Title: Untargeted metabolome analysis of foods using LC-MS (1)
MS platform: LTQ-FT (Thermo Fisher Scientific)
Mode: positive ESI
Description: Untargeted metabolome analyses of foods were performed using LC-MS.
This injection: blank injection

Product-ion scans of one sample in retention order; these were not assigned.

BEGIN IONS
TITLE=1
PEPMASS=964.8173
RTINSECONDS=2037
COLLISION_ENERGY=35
455.8521 100
END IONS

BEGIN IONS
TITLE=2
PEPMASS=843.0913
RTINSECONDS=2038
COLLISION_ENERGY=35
263.6643 100
END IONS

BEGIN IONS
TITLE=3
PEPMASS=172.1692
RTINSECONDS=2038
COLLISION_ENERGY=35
130.8207 100
155.0530 25
END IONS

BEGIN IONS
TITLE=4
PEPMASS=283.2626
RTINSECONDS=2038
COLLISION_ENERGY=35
111.0887 3
130.8477 2
148.8183 8
163.0894 8
177.0313 8
191.1772 6
196.1940 4
213.1469 12
221.1239 2
227.1117 4
237.1145 2
241.1942 3
241.9808 12
243.0074 4
247.3040 8
265.1180 100
END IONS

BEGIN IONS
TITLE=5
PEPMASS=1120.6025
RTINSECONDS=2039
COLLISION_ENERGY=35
990.2073 100
END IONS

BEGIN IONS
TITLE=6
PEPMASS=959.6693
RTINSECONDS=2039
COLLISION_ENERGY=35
605.2419 100
END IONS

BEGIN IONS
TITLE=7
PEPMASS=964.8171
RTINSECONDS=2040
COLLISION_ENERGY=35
877.0471 97
906.4490 100
END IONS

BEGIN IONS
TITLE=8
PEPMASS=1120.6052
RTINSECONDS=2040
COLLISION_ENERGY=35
372.0367 100
607.2898 21
878.0364 29
END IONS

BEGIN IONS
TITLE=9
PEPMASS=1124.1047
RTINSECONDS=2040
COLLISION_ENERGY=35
624.1039 100
END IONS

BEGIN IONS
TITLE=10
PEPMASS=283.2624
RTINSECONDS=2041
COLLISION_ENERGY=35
81.0682 8
84.9341 5
91.1012 7
121.0975 17
177.0164 16
181.1423 8
206.0632 11
207.1451 15
239.1349 6
241.8007 100
243.0592 11
247.2053 49
END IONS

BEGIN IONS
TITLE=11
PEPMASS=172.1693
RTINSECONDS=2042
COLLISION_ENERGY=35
125.9237 5
130.9371 100
148.9871 3
151.4711 22
END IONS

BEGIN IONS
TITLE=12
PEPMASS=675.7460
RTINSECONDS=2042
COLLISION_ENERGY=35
657.1662 100
END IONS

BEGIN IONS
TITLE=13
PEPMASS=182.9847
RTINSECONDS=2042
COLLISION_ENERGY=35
141.8615 100
159.7945 3
164.8912 2
END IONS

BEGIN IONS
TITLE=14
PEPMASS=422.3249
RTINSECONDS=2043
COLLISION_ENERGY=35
276.0883 14
377.3261 22
390.9646 100
403.7480 32
405.8780 12
409.9486 25
END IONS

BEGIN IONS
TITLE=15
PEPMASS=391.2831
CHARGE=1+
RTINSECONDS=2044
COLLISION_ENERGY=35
148.8692 36
230.0303 100
END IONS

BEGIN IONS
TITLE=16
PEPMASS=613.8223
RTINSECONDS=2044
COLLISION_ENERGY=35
455.4067 30
538.4539 44
570.6208 28
596.0272 100
END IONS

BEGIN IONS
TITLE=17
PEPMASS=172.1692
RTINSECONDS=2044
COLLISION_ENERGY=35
130.8336 100
131.8748 8
142.9678 8
154.0831 20
END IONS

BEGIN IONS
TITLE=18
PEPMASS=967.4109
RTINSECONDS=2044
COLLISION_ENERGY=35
565.4782 11
702.5744 8
930.8400 100
END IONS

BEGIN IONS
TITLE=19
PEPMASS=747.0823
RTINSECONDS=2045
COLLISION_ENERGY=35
432.7988 62
728.6119 100
END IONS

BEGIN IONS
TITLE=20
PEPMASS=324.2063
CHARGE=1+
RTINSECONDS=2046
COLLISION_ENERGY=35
268.2684 100
END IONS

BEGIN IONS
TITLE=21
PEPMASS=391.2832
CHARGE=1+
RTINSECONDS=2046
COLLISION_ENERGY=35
149.0617 99
150.0020 55
166.9891 33
167.9562 92
254.2631 14
259.8246 20
261.0587 17
262.1003 39
279.0042 100
279.8339 19
333.3054 19
350.3868 24
374.0075 42
374.9792 86
END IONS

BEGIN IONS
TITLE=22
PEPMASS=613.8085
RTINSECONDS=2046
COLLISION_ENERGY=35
298.9450 100
END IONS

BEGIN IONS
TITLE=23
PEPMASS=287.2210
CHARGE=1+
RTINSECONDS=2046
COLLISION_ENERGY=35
175.8691 12
187.1296 14
190.1672 11
191.1306 17
222.8444 63
225.0478 31
240.1835 35
243.0823 30
269.1980 100
END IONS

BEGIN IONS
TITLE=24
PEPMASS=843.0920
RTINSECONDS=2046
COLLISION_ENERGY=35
825.8711 100
END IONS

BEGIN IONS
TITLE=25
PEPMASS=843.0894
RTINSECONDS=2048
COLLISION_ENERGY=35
711.4875 100
END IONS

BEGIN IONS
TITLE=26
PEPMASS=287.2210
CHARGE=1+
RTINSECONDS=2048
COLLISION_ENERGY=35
121.0631 28
269.2773 100
END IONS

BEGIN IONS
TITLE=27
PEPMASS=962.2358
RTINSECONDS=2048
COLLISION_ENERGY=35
867.5891 21
915.7117 100
END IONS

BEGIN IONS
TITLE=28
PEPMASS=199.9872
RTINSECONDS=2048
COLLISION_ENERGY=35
129.1048 3
158.9539 100
END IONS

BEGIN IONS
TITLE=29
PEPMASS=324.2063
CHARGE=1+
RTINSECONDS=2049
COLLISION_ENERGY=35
212.0303 4
268.1665 100
END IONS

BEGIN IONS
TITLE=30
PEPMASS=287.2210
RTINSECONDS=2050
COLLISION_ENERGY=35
86.9155 11
173.0366 20
175.1535 75
199.0633 33
204.8521 25
227.1195 52
231.2895 100
245.7882 60
268.9146 8
END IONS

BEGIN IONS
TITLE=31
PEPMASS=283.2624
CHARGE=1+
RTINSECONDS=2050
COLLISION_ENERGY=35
88.9233 9
95.0206 8
109.1382 26
114.8440 13
133.0451 12
135.0851 50
152.8656 39
162.9752 26
195.2071 8
221.1838 26
240.9950 24
242.0397 8
265.2708 100
END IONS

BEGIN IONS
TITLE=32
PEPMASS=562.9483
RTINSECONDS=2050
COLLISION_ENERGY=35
548.7973 100
END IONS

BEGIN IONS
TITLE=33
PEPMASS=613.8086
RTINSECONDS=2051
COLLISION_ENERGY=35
455.1810 60
508.1214 100
584.2744 55
END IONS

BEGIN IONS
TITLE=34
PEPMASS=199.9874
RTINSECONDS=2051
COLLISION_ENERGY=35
98.0822 3
101.0468 3
158.9366 100
182.1745 12
END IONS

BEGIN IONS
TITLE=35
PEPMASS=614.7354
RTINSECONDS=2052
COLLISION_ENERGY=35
416.1165 100
557.2735 68
578.4701 93
579.3042 15
596.0604 22
END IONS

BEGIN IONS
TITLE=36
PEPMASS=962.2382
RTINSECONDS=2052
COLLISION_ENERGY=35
721.7054 41
933.2161 100
944.9400 18
END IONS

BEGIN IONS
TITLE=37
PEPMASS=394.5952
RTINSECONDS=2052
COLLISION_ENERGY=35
282.3492 64
297.2076 14
339.1927 29
358.1770 68
374.2037 45
376.1278 100
377.1794 26
385.6822 17
END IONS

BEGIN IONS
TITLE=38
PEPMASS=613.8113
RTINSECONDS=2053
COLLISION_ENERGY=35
459.1520 100
567.1366 67
590.8268 59
604.6669 48
END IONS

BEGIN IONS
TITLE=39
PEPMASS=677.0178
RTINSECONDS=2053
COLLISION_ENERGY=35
641.6837 17
658.8845 100
END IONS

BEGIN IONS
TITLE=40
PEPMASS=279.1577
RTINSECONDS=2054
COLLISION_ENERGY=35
70.0369 12
108.9759 3
149.0081 19
164.9502 10
174.8547 4
204.8588 100
221.1733 4
230.1433 11
243.2472 7
258.8732 4
269.7558 5
END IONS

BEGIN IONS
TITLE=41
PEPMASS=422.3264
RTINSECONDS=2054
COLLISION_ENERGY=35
256.8503 11
352.4277 9
368.9677 13
377.1483 8
391.1003 100
394.8147 11
END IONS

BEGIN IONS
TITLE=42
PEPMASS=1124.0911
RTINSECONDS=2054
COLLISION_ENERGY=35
343.2393 100
753.5587 74
844.0784 68
END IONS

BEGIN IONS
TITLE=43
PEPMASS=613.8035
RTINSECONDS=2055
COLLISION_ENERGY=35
397.3737 49
414.9775 100
455.4482 58
595.4283 75
END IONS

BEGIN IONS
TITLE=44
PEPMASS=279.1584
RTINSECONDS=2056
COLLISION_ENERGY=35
148.9186 9
152.9126 2
166.9845 6
173.1009 4
204.8983 100
223.1578 2
233.1201 3
237.2941 2
242.9544 7
261.2421 12
END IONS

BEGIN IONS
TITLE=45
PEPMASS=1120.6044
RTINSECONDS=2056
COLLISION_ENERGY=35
510.5304 100
685.3695 82
END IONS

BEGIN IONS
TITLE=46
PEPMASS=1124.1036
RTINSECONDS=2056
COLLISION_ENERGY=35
1027.0563 100
1093.3099 41
END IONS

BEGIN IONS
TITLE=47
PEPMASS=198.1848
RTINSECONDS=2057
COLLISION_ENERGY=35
68.9532 18
73.9016 9
79.0254 10
80.9538 21
83.1131 34
94.9253 13
97.0240 100
99.9261 14
106.9273 17
110.9148 43
120.9322 38
123.0371 6
124.8931 25
142.1535 16
156.1388 17
156.8969 42
163.0591 16
180.0599 8
END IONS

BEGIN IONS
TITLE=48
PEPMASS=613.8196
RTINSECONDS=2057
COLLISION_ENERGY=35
242.7003 68
307.3422 19
314.5390 100
357.7086 33
END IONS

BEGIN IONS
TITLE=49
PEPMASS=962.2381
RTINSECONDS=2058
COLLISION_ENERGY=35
442.4531 78
539.9037 100
847.3409 30
END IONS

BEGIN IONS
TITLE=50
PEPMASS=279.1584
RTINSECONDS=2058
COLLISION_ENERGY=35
113.0043 5
149.0048 100
167.0422 66
177.1676 17
206.8424 16
223.1046 13
233.0082 27
235.0739 30
237.0363 37
260.9029 46
END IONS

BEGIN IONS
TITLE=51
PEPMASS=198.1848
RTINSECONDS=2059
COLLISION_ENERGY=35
58.0857 6
68.9789 31
70.0282 6
71.0562 10
71.9917 4
81.0302 29
82.9616 40
94.9043 39
97.0295 100
107.0305 40
110.8909 59
114.0878 15
120.9879 27
125.0551 7
139.0108 16
156.1796 30
156.8972 31
179.9781 45
END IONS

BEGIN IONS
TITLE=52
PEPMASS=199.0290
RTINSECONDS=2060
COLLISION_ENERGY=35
67.0239 2
74.0606 5
78.0329 3
81.0739 14
83.0307 7
93.9281 3
96.0031 2
96.9731 14
107.0784 4
110.8869 8
120.9249 5
125.1178 5
128.1669 3
138.9610 8
153.0216 3
157.8829 100
163.0905 5
181.0833 17
END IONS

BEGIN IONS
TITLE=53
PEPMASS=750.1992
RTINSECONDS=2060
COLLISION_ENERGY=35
591.8554 32
593.1186 100
END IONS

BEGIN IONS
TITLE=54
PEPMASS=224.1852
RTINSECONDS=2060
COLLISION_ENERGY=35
150.1521 5
179.9746 3
182.9980 100
200.7969 3
207.1284 72
END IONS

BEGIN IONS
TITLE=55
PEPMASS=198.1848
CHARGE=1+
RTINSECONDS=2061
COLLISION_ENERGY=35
69.0658 19
71.8930 26
80.9741 23
82.9781 29
86.0096 14
93.0587 14
95.0957 24
96.8860 100
100.0551 14
107.0015 85
110.9963 23
121.1548 36
128.1582 69
133.0545 12
138.8322 11
153.9856 7
156.9596 33
163.1967 41
END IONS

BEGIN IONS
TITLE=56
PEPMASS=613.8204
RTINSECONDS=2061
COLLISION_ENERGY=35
518.2334 100
END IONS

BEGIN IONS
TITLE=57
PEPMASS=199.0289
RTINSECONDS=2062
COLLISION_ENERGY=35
81.0841 4
82.9372 21
84.8708 13
94.8732 9
97.0623 6
99.9750 6
101.0567 4
107.1419 14
109.1450 5
110.8981 11
135.1332 5
151.9452 5
152.9941 14
157.8171 100
163.1232 7
178.1467 19
180.1406 6
181.1633 22
END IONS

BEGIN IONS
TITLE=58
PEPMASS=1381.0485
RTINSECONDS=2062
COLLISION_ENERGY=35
980.3788 100
1311.3423 53
END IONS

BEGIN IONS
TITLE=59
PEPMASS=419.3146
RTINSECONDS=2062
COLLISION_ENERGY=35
178.9913 15
299.0347 65
401.2057 100
410.7976 17
END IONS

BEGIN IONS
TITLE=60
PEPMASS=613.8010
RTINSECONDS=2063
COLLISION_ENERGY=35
268.9801 80
511.1403 83
591.0426 93
595.6645 100
END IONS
